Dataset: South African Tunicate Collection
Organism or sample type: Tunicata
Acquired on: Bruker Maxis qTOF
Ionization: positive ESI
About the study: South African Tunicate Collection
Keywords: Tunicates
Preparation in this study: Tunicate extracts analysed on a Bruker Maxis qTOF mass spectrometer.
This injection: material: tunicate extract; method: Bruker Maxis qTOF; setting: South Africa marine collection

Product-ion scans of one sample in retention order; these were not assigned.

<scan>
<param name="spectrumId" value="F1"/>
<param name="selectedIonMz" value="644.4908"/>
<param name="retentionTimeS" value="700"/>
<productMz>153.0555 163.0727 193.0503 195.0645 199.0827 207.0603 211.0589 212.0649 213.0750 251.0570 303.1609 311.0708 321.2078 363.1826 391.2791 405.2010 423.1988 424.2023 461.2529 475.3041 477.3197 535.3237 536.3267 537.3429 587.4203 589.4394 641.4713 642.6086</productMz>
<ab>92 95 194 97 93 99 477 87 253 103 93 98 103 106 136 144 401 103 95 221 93 999 125 108 160 147 92 91</ab>
</scan>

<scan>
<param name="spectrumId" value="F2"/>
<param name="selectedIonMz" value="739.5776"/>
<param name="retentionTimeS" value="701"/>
<productMz>187.0750 223.0963 233.0836 251.0906 252.0972 262.1416 269.1026 288.1248 290.1397 305.1713 306.1369 308.1488 309.1538 381.2255 438.2838 460.2655 493.3467 518.2712 550.4075 553.3707 570.3699 572.3917 573.3975 630.3975 632.4133 665.4971 682.4923 684.5161</productMz>
<ab>186 162 245 840 112 316 999 138 210 180 341 818 113 363 270 195 175 157 276 215 147 509 126 377 292 236 148 844</ab>
</scan>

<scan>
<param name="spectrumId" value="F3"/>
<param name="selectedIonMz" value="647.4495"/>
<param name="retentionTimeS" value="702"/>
<productMz>137.0606 147.0434 165.0556 183.0659 193.0516 211.0606 212.0644 213.0733 303.1586 311.0721 318.1747 349.2347 363.1763 364.1827 423.1994 474.2999 475.3002 476.3067 477.3009 478.3263 535.3248 536.3282 537.3392 587.4294 588.4258 589.4489 645.4945 647.4498</productMz>
<ab>17 16 14 16 36 149 25 28 26 30 31 16 66 21 63 51 87 38 17 20 150 54 30 45 23 24 18 999</ab>
</scan>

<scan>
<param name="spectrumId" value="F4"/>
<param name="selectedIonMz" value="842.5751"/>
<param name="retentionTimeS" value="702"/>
<productMz>254.1558 255.1407 272.1667 282.1509 300.1599 301.1642 318.1711 319.1713 328.1532 329.1539 346.1659 347.1665 364.1749 365.1804 558.3077 587.3591 588.3547 610.4084 670.4224 671.4290 722.5297 730.4447 731.4523 782.5517 783.5575 839.6066 840.6092 842.5749</productMz>
<ab>33 19 48 44 70 30 106 18 51 21 166 71 64 22 26 23 21 20 85 35 50 58 31 122 49 40 24 999</ab>
</scan>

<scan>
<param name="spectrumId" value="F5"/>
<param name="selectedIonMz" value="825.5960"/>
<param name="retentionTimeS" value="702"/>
<productMz>216.1039 251.0963 260.1653 288.1605 316.1499 317.2227 332.1518 334.1646 346.1711 350.1575 352.1777 389.2065 417.2934 477.3147 478.3194 486.3541 487.3593 653.4418 656.4094 658.4216 661.4675 662.4515 717.4244 768.5296 769.5249 770.5471 821.6116 825.5942</productMz>
<ab>58 59 53 59 125 103 101 69 54 69 109 69 105 510 105 185 93 69 54 90 109 49 50 135 68 134 53 999</ab>
</scan>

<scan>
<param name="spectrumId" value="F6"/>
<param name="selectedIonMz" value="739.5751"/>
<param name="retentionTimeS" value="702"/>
<productMz>216.1369 233.0811 234.1458 244.1331 248.1309 251.0916 262.1435 269.1015 278.1337 288.1203 290.1376 306.1334 308.1485 381.2293 400.2452 439.2809 460.2716 493.3471 518.2683 550.4113 570.3755 572.3885 575.4376 630.3962 632.4111 665.4875 682.4986 684.5125</productMz>
<ab>300 191 259 579 254 292 474 865 235 189 272 235 999 411 183 196 298 274 194 210 220 626 240 390 719 212 342 929</ab>
</scan>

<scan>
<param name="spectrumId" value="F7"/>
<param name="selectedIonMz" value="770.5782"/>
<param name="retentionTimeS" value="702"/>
<productMz>146.1176 166.0609 184.0740 235.1353 245.0853 263.0910 279.0903 307.0821 308.0830 325.0977 377.2881 381.1557 391.2852 477.2164 511.3097 533.2697 551.2808 551.3939 623.4164 663.4023 664.4427 679.4611 720.4703 766.5588 767.5861 768.5211 768.5955 770.5835</productMz>
<ab>232 225 519 221 221 439 242 418 232 204 225 218 214 221 311 283 328 214 301 999 235 353 221 366 512 311 512 681</ab>
</scan>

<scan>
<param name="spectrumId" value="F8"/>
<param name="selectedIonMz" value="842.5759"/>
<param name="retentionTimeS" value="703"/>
<productMz>254.1550 272.1644 273.1445 282.1467 291.1184 300.1587 310.1438 318.1691 319.1721 328.1523 346.1634 347.1675 364.1740 365.1761 498.2782 558.2996 587.3506 610.4014 670.4247 671.4236 722.5276 730.4474 731.4485 782.5503 783.5528 784.5525 839.6038 842.5711</productMz>
<ab>26 34 14 31 14 83 19 107 34 61 286 54 96 20 17 19 18 37 87 39 16 47 25 142 71 14 24 999</ab>
</scan>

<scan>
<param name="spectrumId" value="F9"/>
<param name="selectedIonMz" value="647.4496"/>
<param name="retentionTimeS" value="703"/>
<productMz>137.0621 149.0590 165.0527 183.0626 193.0481 207.1366 211.0601 212.0645 213.0715 222.1605 267.1538 303.1494 319.1794 350.2495 363.1756 364.1805 405.1864 423.1974 474.2897 475.2968 476.3022 478.3144 535.3190 536.3307 587.4290 588.4266 645.4874 647.4462</productMz>
<ab>21 22 31 27 39 24 82 25 43 24 17 21 17 16 72 22 18 70 41 65 36 21 162 59 63 42 47 999</ab>
</scan>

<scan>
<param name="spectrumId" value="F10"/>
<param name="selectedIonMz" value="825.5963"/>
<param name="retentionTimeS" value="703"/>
<productMz>184.0737 243.1380 277.1099 295.1104 304.1493 314.1353 317.2185 332.1606 334.1630 356.1492 361.2130 365.1888 389.2076 394.1940 477.3161 478.3201 486.3553 487.3556 506.3081 510.8964 546.2959 573.3890 662.4685 748.5526 768.5268 821.5769 822.6036 825.5878</productMz>
<ab>137 83 135 156 151 96 173 90 149 90 91 128 117 91 428 208 382 142 95 78 91 88 84 87 149 85 109 999</ab>
</scan>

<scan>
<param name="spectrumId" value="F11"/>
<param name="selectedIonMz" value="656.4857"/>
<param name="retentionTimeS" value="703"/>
<productMz>151.0793 161.0536 179.0725 189.0564 197.0755 198.0809 207.0650 225.0743 226.0763 320.1082 325.0974 377.1885 380.3145 432.2216 432.2361 433.2377 437.2122 467.3380 489.3249 544.3506 546.3753 549.3348 601.4435 653.4501 654.4453 654.4982 654.6591 656.4780</productMz>
<ab>188 71 296 74 64 79 130 382 83 66 135 64 81 155 86 135 71 152 68 135 81 345 101 134 83 200 101 999</ab>
</scan>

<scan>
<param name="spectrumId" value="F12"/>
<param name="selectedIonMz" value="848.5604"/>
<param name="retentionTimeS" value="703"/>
<productMz>128.1031 184.0714 247.1294 264.1278 291.1222 300.1610 301.1577 309.1340 318.1771 319.1726 346.1673 347.1702 348.1700 615.3897 673.4459 727.5037 744.5333 784.5544 784.5938 785.5885 787.5270 788.5493 789.5452 843.5632 844.5739 845.5881 846.5728 848.5492</productMz>
<ab>78 75 87 95 97 115 90 132 104 69 142 182 104 70 73 69 67 128 102 76 141 71 102 81 999 377 367 527</ab>
</scan>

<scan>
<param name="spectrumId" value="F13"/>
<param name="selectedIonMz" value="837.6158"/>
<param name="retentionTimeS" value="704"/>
<productMz>254.1508 272.1629 278.1100 282.1477 295.1156 300.1575 301.1623 310.1422 318.1691 328.1494 346.1635 347.1663 364.1737 365.1773 476.2987 558.2960 587.3572 610.4034 670.4224 722.5287 730.4412 774.5525 782.5479 783.5522 833.5294 834.5389 835.5411 837.6098</productMz>
<ab>197 178 82 107 168 260 81 88 524 244 999 117 406 85 119 129 84 84 368 190 215 82 606 92 261 292 139 110</ab>
</scan>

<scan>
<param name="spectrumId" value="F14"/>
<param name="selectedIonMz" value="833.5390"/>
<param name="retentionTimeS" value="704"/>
<productMz>143.0839 145.1036 177.0601 231.1064 249.1152 259.0953 277.1064 278.1086 295.1178 296.1215 300.1588 318.1682 346.1648 347.1623 355.1393 364.1733 476.3003 477.3110 588.4323 662.4211 760.5779 771.5483 773.5223 775.5301 829.5878 830.5798 831.5763 833.5373</productMz>
<ab>73 73 89 190 156 341 550 161 612 114 138 94 227 98 77 269 146 71 112 82 73 132 83 81 286 725 310 999</ab>
</scan>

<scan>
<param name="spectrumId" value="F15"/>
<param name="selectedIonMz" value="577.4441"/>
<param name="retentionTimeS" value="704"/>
<productMz>215.1479 237.1436 253.1421 295.1880 296.1868 515.4084 525.8499 535.4055 536.2349 574.3819 574.4460 575.4229 575.5140 577.4418</productMz>
<ab>46 51 33 276 35 41 43 28 42 35 37 162 33 999</ab>
</scan>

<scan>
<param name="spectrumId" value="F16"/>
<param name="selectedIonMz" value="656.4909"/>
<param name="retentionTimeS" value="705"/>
<productMz>151.0736 179.0707 197.0845 207.0676 225.0757 226.0765 282.1263 305.1703 320.1093 355.2162 377.1958 419.2023 432.2386 433.2336 434.2625 437.2117 467.3342 468.3393 477.3242 489.3233 509.3430 544.3552 545.3591 546.3759 547.3750 549.3374 601.4459 639.4727</productMz>
<ab>279 346 236 328 999 212 115 125 138 102 313 158 135 100 93 719 279 146 151 109 101 260 172 145 167 795 341 131</ab>
</scan>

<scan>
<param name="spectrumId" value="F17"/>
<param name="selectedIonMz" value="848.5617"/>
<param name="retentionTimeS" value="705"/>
<productMz>122.0970 130.1557 254.1580 277.1059 277.1430 283.1528 291.1280 295.1201 301.1596 309.1316 319.1760 320.1665 323.1186 346.1620 347.1679 348.1665 365.1723 672.4302 673.4489 732.4475 784.5680 785.5613 786.5457 787.5513 844.5814 845.5854 846.5811 848.5568</productMz>
<ab>99 84 101 86 85 81 93 86 78 131 97 85 84 79 150 91 90 147 85 119 262 87 97 114 999 688 280 476</ab>
</scan>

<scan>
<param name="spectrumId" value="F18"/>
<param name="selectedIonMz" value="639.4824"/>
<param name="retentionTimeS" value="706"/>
<productMz>105.0696 107.0543 107.0851 133.0662 135.0786 151.0768 152.0834 161.0592 179.0711 180.0744 192.1392 197.0826 198.0832 207.0689 208.0742 225.0783 226.0831 227.0838 243.0916 244.0921 264.1286 283.1451 337.1998 338.1989 355.2128 356.2149 467.3370 468.3425</productMz>
<ab>47 33 44 55 45 106 51 46 153 68 65 181 45 128 45 999 91 41 97 33 74 46 79 36 213 35 172 168</ab>
</scan>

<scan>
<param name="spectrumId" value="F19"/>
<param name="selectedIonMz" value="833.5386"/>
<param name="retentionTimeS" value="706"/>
<productMz>231.1031 249.1122 254.1575 259.0945 277.1092 278.1129 295.1232 296.1203 300.1631 316.1515 318.1732 334.1628 346.1662 364.1814 388.3303 476.3007 477.2902 648.4527 661.4695 662.4718 663.4828 773.5417 775.5098 776.5376 829.5977 830.5908 831.5905 833.5485</productMz>
<ab>83 184 95 236 185 132 391 163 186 88 269 93 395 77 86 94 108 90 101 99 123 80 101 88 165 290 233 999</ab>
</scan>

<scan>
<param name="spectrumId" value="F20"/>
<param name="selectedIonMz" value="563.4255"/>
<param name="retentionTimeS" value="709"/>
<productMz>175.1345 221.1441 310.3111 339.1759 451.3055 487.0074 493.3945 494.3974 561.3226 561.3998 563.4297</productMz>
<ab>75 74 59 109 95 71 47 52 64 231 999</ab>
</scan>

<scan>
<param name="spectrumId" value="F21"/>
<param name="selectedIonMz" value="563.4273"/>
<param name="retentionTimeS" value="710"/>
<productMz>337.2920 339.1753 449.2900 451.3032 515.3133 560.3845 561.3329 561.3990 563.4302</productMz>
<ab>71 42 57 149 45 117 58 201 999</ab>
</scan>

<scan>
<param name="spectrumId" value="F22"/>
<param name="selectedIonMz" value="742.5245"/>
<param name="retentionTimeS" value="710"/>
<productMz>108.0835 194.1284 204.7781 233.0790 246.1135 251.0921 262.1511 269.1020 279.0894 283.1140 295.3197 302.2114 458.2493 487.3031 570.3777 573.3991 575.4341 576.4256 632.4052 682.5037 683.5146 684.5174 687.4889 698.4479 738.5917 739.5660 740.5605 742.5314</productMz>
<ab>83 85 79 136 94 292 143 116 79 94 83 103 150 116 84 88 219 175 112 233 194 130 180 103 81 379 197 999</ab>
</scan>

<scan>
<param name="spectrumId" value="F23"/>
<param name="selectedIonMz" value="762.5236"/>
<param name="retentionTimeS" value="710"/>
<productMz>122.0950 130.1563 174.1041 184.0728 201.0930 219.1004 237.1116 247.0953 248.1019 256.1339 265.1079 303.1423 320.1602 321.1508 585.3970 587.4014 589.3793 590.4123 641.4820 649.3882 658.4967 698.5231 701.4977 702.5187 758.5474 759.5487 760.5498 762.5214</productMz>
<ab>201 92 86 234 124 219 213 98 101 93 406 123 198 116 110 148 121 88 89 123 197 249 117 88 999 477 199 480</ab>
</scan>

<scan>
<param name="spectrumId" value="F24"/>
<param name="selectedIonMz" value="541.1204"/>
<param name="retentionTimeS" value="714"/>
<productMz>281.0467 541.1214</productMz>
<ab>47 999</ab>
</scan>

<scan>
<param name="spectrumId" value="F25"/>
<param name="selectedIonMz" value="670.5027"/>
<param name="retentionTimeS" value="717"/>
<productMz>177.0931 277.1226 316.1196 334.1236 337.2353 409.3013 428.2392 446.2498 447.2581 558.3743 559.3788 560.3724 670.5026</productMz>
<ab>42 35 27 45 34 31 44 154 115 333 112 67 999</ab>
</scan>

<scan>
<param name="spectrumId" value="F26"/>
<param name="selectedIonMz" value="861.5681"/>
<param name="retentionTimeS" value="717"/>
<productMz>147.0509 213.1313 247.0966 263.1266 275.0879 289.1078 291.0851 311.1090 333.0994 334.0872 351.1100 389.1939 445.2585 579.3210 636.4417 690.4156 743.5265 745.4972 751.4464 801.5561 802.5400 803.5771 848.4703 858.6158 859.6100 861.5651</productMz>
<ab>103 62 86 144 63 111 72 181 106 69 113 55 57 85 88 118 66 106 72 225 108 79 92 299 118 999</ab>
</scan>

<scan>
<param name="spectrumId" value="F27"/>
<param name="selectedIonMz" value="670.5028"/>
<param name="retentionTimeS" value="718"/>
<productMz>239.0942 296.1398 316.1166 334.1269 335.1312 418.2504 428.2424 429.2411 446.2521 447.2537 448.2593 558.3773 559.3818 560.3819 615.4655 670.5033</productMz>
<ab>5 6 24 44 13 5 34 7 280 41 10 434 164 32 11 999</ab>
</scan>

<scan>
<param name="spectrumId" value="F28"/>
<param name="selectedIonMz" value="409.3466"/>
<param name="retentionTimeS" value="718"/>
<productMz>111.1132 171.1154 173.0983 181.1019 183.1170 209.1310 213.1304 214.1373 215.1403 223.1466 227.1433 228.1448 237.1731 242.1744 253.1548 268.1913 395.3348 407.1863 409.3465</productMz>
<ab>33 65 86 34 68 40 55 67 102 79 36 38 40 38 41 44 33 38 999</ab>
</scan>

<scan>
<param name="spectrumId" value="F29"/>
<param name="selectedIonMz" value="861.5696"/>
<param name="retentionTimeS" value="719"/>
<productMz>217.1049 241.0814 247.1037 265.1131 293.1058 305.1094 311.1126 315.0882 333.1013 351.1087 352.1122 385.1898 391.2057 402.1696 407.1723 558.3788 631.4196 690.4237 691.4384 746.4822 747.5006 781.5948 801.5453 802.5570 803.5515 858.6063 859.6052 861.5714</productMz>
<ab>129 105 69 92 62 73 172 63 95 125 126 57 54 59 54 54 62 63 73 77 88 57 198 150 87 111 173 999</ab>
</scan>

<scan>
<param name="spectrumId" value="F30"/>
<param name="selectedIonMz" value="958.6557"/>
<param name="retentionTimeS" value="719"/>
<productMz>122.0962 151.0376 171.1120 225.1452 257.1205 285.1154 296.1681 303.1250 324.1602 331.1185 343.1706 349.1285 360.2001 367.1341 388.1749 406.1902 671.4940 787.3754 842.5577 846.5243 898.6386 899.6408 901.5806 901.6230 902.6228 956.4081 956.6464 958.6625</productMz>
<ab>63 48 56 52 42 121 37 63 38 82 36 202 38 48 86 54 49 40 37 36 49 48 46 99 87 37 318 999</ab>
</scan>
